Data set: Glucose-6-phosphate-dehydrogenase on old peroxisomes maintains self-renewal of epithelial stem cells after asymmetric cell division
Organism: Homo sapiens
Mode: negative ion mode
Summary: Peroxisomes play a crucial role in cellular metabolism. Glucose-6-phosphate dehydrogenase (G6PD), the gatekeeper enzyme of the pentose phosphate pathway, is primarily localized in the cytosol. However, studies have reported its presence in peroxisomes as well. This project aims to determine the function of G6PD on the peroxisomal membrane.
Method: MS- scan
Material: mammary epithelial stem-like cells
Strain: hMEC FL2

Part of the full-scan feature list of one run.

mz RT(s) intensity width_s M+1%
404.000 36 4.7e3 11 -
523.000 42 5.0e3 20 -
797.200 42 1.0e3 11 -
641.300 160 1.1e3 14 -
455.100 165 8.5e2 31 -
573.300 168 2.3e4 39 -
575.400 171 2.4e3 25 -
553.300 174 1.7e3 36 -
484.300 177 2.0e3 14 -
485.300 179 2.3e4 31 27
553.200 179 1.5e3 17 -
971.700 179 1.3e3 20 -
621.300 185 1.0e3 28 -
574.300 244 1.4e3 25 -
573.300 264 1.5e3 11 -
485.300 280 6.1e2 22 -
520.800 429 3.9e2 20 -
521.000 488 4.8e2 22 -
748.400 583 2.4e3 22 -
644.400 701 1.6e4 22 -
859.700 911 2.3e3 28 -
927.700 1023 1.6e3 22 -
884.700 1113 9.2e2 17 -
451.000 1245 2.7e2 22 -
453.000 1276 3.6e2 17 -
521.000 1290 5.4e2 17 -
401.000 1295 2.7e2 17 -
451.000 1298 3.1e2 11 -
453.000 1365 3.9e2 17 -
404.000 1374 2.8e2 28 -
453.000 1405 5.7e2 25 -
401.800 1450 6.1e2 14 -
402.000 1593 5.4e2 31 -
520.800 1595 8.9e2 25 -
412.000 1598 8.9e2 20 -
